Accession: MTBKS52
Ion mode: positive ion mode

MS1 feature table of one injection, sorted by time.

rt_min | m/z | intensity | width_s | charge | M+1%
17.91 | 102.018 | 1.1e1 | 7 | - | -
17.92 | 420.789 | 4.3e1 | 7 | - | -
17.92 | 110.520 | 3.5e1 | 9 | - | -
17.92 | 252.918 | 7.1e0 | 5 | - | -
17.92 | 185.987 | 7.1e0 | 4 | - | -
17.93 | 163.992 | 1.8e1 | 7 | - | -
17.93 | 454.770 | 1.1e1 | 3 | - | -
17.94 | 140.960 | 2.9e1 | 9 | - | -
17.94 | 291.867 | 2.6e1 | 3 | - | -
17.94 | 398.750 | 1.4e1 | 3 | - | -
17.94 | 122.965 | 1.0e1 | 7 | - | -
17.94 | 371.812 | 1.3e1 | 3 | - | -
17.95 | 409.791 | 1.6e1 | 6 | - | -
17.95 | 102.512 | 7.8e0 | 4 | - | -
17.95 | 554.721 | 6.1e0 | 6 | - | -
17.97 | 110.521 | 3.4e1 | 7 | - | -
17.97 | 146.973 | 2.7e1 | 6 | - | -
17.98 | 126.961 | 2.3e1 | 4 | - | -
17.98 | 244.872 | 1.9e1 | 5 | - | -
17.98 | 201.003 | 1.7e1 | 6 | - | -
17.98 | 218.874 | 1.5e1 | 7 | - | -
17.98 | 124.957 | 1.2e1 | 4 | - | -
17.98 | 568.665 | 1.2e1 | 4 | - | -
17.99 | 165.982 | 1.5e1 | 5 | - | -
17.99 | 190.979 | 8.1e0 | 4 | - | -
18.00 | 109.022 | 1.7e1 | 16 | - | -
18.00 | 111.520 | 1.5e1 | 8 | - | -
18.00 | 100.012 | 1.1e1 | 5 | - | -
18.00 | 102.016 | 9.1e0 | 7 | - | -
18.00 | 137.986 | 1.0e1 | 4 | - | -
18.01 | 512.819 | 3.8e1 | 6 | - | -
18.01 | 301.888 | 1.9e1 | 5 | - | -
18.01 | 261.873 | 1.0e1 | 8 | - | -
18.01 | 698.583 | 6.1e0 | 4 | - | -
18.02 | 318.799 | 3.3e1 | 2 | - | -
18.02 | 300.900 | 1.6e1 | 3 | - | -
18.02 | 136.462 | 1.5e1 | 13 | - | -
18.03 | 160.966 | 1.5e1 | 7 | - | -
18.03 | 158.006 | 1.4e1 | 7 | - | -
18.03 | 127.456 | 1.1e1 | 6 | - | -
18.03 | 173.956 | 4.1e0 | 4 | - | -
18.04 | 169.982 | 4.1e1 | 4 | - | -
18.04 | 180.990 | 1.7e1 | 3 | - | -
18.04 | 291.872 | 1.6e1 | 5 | - | -
18.04 | 407.810 | 7.1e0 | 3 | - | -
18.05 | 410.782 | 2.2e1 | 5 | - | -
18.05 | 127.968 | 1.3e1 | 6 | - | -
18.05 | 379.792 | 5.1e0 | 5 | - | -
18.05 | 263.865 | 3.6e1 | 4 | - | -
18.05 | 238.376 | 2.0e1 | 10 | - | -
18.06 | 131.971 | 2.8e1 | 11 | - | -
18.06 | 148.972 | 1.0e1 | 3 | - | -
18.06 | 642.633 | 8.8e0 | 3 | - | -
18.06 | 125.475 | 8.1e0 | 6 | - | -
18.06 | 552.624 | 6.5e0 | 4 | - | -
18.06 | 101.967 | 4.1e0 | 4 | - | -
18.07 | 115.969 | 4.2e1 | 13 | 1 | 10
18.07 | 318.794 | 3.2e1 | 6 | - | -
18.07 | 671.601 | 7.1e0 | 4 | - | -
18.08 | 365.795 | 1.3e1 | 8 | - | -
18.08 | 439.810 | 4.1e0 | 5 | - | -
18.09 | 184.990 | 2.3e1 | 6 | - | -
18.09 | 364.799 | 1.3e1 | 5 | - | -
18.09 | 392.813 | 9.1e0 | 3 | - | -
18.10 | 289.896 | 1.2e1 | 5 | - | -
18.11 | 112.958 | 3.3e1 | 6 | - | -
18.11 | 156.973 | 2.7e1 | 4 | - | -
18.11 | 285.894 | 2.4e1 | 10 | - | -
18.11 | 435.718 | 1.5e1 | 4 | - | -
18.11 | 365.782 | 1.1e1 | 7 | - | -
18.11 | 510.843 | 8.1e0 | 4 | - | -
18.11 | 125.469 | 6.1e0 | 4 | - | -
18.12 | 100.508 | 2.0e1 | 12 | - | -
18.12 | 187.961 | 1.2e1 | 5 | - | -
18.13 | 289.886 | 1.3e1 | 7 | - | -
18.14 | 410.770 | 9.1e0 | 4 | - | -
18.14 | 124.960 | 8.3e0 | 4 | - | -
18.15 | 115.965 | 3.6e1 | 3 | - | -
18.15 | 185.920 | 1.4e1 | 4 | - | -
18.15 | 105.966 | 8.4e0 | 4 | - | -
18.16 | 100.511 | 1.6e1 | 7 | - | -
18.16 | 129.951 | 9.1e0 | 4 | - | -
18.16 | 131.975 | 2.1e1 | 4 | - | -
18.16 | 597.653 | 1.3e1 | 5 | - | -
18.16 | 310.850 | 1.0e1 | 4 | - | -
18.16 | 103.960 | 7.1e0 | 5 | - | -
18.17 | 117.938 | 2.6e1 | 6 | - | -
18.17 | 110.526 | 1.0e1 | 5 | - | -
18.17 | 165.981 | 7.5e0 | 4 | - | -
18.17 | 101.512 | 5.1e0 | 6 | - | -
18.18 | 149.953 | 2.2e1 | 6 | - | -
18.18 | 262.863 | 1.7e1 | 4 | - | -
18.19 | 112.021 | 1.7e1 | 5 | - | -
18.19 | 176.979 | 5.1e0 | 4 | - | -
18.19 | 463.753 | 4.1e0 | 5 | - | -
18.20 | 127.453 | 5.1e0 | 5 | - | -
18.21 | 595.658 | 4.1e0 | 3 | - | -
18.22 | 180.990 | 9.1e0 | 3 | - | -
18.22 | 153.945 | 8.7e0 | 5 | - | -
18.22 | 338.855 | 9.1e0 | 5 | - | -
18.22 | 100.967 | 4.1e0 | 5 | - | -
18.23 | 155.971 | 1.1e1 | 2 | - | -
18.23 | 451.760 | 7.1e0 | 3 | - | -
18.23 | 254.859 | 6.1e0 | 5 | - | -
18.24 | 303.891 | 2.4e1 | 6 | - | -
18.24 | 131.971 | 1.5e1 | 5 | - | -
18.24 | 156.969 | 1.4e1 | 4 | - | -
18.24 | 117.965 | 9.1e0 | 4 | - | -
18.24 | 293.846 | 9.1e0 | 9 | - | -
18.24 | 279.891 | 5.1e0 | 4 | - | -
18.25 | 263.866 | 4.1e1 | 5 | - | -
18.25 | 145.931 | 3.1e1 | 4 | - | -
18.25 | 125.964 | 7.9e0 | 3 | - | -
18.25 | 236.877 | 3.0e0 | 3 | - | -
18.26 | 408.796 | 4.1e1 | 7 | - | -
18.26 | 158.002 | 1.3e1 | 7 | - | -
18.26 | 288.884 | 1.1e1 | 5 | - | -
18.26 | 478.717 | 7.1e0 | 4 | - | -
18.26 | 109.966 | 6.1e0 | 3 | - | -
18.26 | 362.796 | 3.0e0 | 3 | - | -
18.27 | 184.986 | 1.7e1 | 6 | - | -
18.27 | 145.937 | 4.0e1 | 6 | - | -
18.27 | 117.941 | 3.0e1 | 5 | - | -
18.27 | 112.958 | 1.9e1 | 8 | - | -
18.27 | 482.731 | 5.1e0 | 3 | - | -
18.28 | 512.823 | 1.7e1 | 6 | - | -
18.28 | 481.722 | 9.5e0 | 5 | - | -
18.28 | 176.969 | 6.1e0 | 5 | - | -
18.28 | 108.961 | 5.1e0 | 4 | - | -
18.29 | 138.974 | 5.1e0 | 7 | - | -
18.30 | 114.077 | 6.1e0 | 4 | - | -
18.31 | 115.970 | 3.6e1 | 12 | - | -
18.31 | 107.955 | 7.1e0 | 4 | - | -
18.31 | 409.804 | 7.1e0 | 4 | - | -
18.32 | 143.961 | 4.2e1 | 5 | - | -
18.32 | 154.992 | 3.2e1 | 5 | - | -
18.32 | 259.887 | 2.4e1 | 3 | - | -
18.32 | 100.511 | 1.3e1 | 3 | - | -
18.32 | 569.650 | 3.0e0 | 4 | - | -
18.33 | 146.943 | 1.2e1 | 5 | - | -
18.33 | 187.956 | 8.1e0 | 7 | - | -
18.33 | 230.890 | 7.1e0 | 4 | - | -
18.33 | 292.868 | 3.0e0 | 4 | - | -
18.33 | 480.718 | 9.1e0 | 4 | - | -
18.35 | 110.018 | 3.0e1 | 6 | - | -
18.35 | 140.963 | 2.0e1 | 6 | - | -
18.35 | 141.000 | 8.1e0 | 4 | - | -
18.35 | 552.644 | 3.0e0 | 5 | - | -
18.36 | 218.868 | 6.1e0 | 5 | - | -
18.36 | 100.971 | 3.0e0 | 5 | - | -
18.37 | 244.867 | 1.3e1 | 5 | - | -
18.37 | 321.908 | 3.0e0 | 4 | - | -
18.38 | 107.951 | 1.1e1 | 6 | - | -
18.38 | 421.808 | 3.0e0 | 5 | - | -
18.38 | 111.022 | 1.7e1 | 6 | - | -
18.38 | 131.933 | 4.7e0 | 7 | - | -
18.38 | 411.777 | 4.1e0 | 5 | - | -
18.39 | 241.887 | 1.5e1 | 3 | - | -
18.40 | 304.890 | 1.3e1 | 4 | - | -
18.40 | 193.930 | 1.1e1 | 6 | - | -
18.40 | 509.734 | 8.1e0 | 4 | - | -
18.41 | 100.931 | 8.5e0 | 5 | - | -
18.42 | 143.964 | 3.8e1 | 5 | - | -
18.42 | 100.935 | 7.1e0 | 9 | - | -
18.42 | 302.897 | 4.1e0 | 4 | - | -
18.43 | 103.957 | 7.1e0 | 7 | - | -
18.43 | 112.965 | 1.5e1 | 5 | - | -
18.43 | 131.971 | 1.5e1 | 4 | - | -
18.43 | 245.864 | 6.1e0 | 4 | - | -
18.44 | 303.885 | 1.3e1 | 4 | - | -
18.44 | 110.022 | 6.1e0 | 4 | - | -
18.44 | 130.011 | 5.1e0 | 8 | - | -
18.44 | 201.860 | 3.0e0 | 3 | - | -
18.46 | 363.783 | 1.2e1 | 4 | - | -
18.46 | 100.508 | 7.1e0 | 6 | - | -
18.46 | 192.932 | 4.1e0 | 4 | - | -
18.47 | 117.938 | 2.5e1 | 11 | - | -
18.47 | 111.017 | 1.5e1 | 3 | - | -
18.47 | 137.971 | 1.2e1 | 7 | - | -
18.47 | 163.942 | 1.0e1 | 7 | - | -
18.47 | 471.803 | 4.1e0 | 4 | - | -
18.48 | 115.965 | 1.7e1 | 4 | - | -
18.48 | 235.867 | 1.2e1 | 5 | - | -
18.48 | 105.963 | 4.1e0 | 4 | - | -
18.49 | 182.981 | 3.7e1 | 8 | - | -
18.49 | 146.935 | 1.6e1 | 3 | - | -
18.49 | 263.869 | 2.4e1 | 3 | - | -
18.49 | 184.985 | 1.6e1 | 6 | - | -
18.50 | 118.942 | 2.9e1 | 3 | - | -
18.50 | 185.923 | 4.1e0 | 7 | - | -
18.50 | 455.767 | 4.1e0 | 6 | - | -
18.53 | 195.912 | 8.9e0 | 4 | - | -
18.53 | 129.948 | 4.1e0 | 5 | - | -
18.53 | 108.961 | 3.0e0 | 6 | - | -
18.54 | 193.924 | 1.4e1 | 4 | - | -
18.54 | 263.873 | 2.2e1 | 2 | - | -
18.54 | 140.995 | 1.3e1 | 4 | - | -
18.55 | 163.944 | 1.9e1 | 9 | - | -
18.56 | 176.982 | 4.1e0 | 4 | - | -
18.57 | 102.024 | 5.1e0 | 4 | - | -
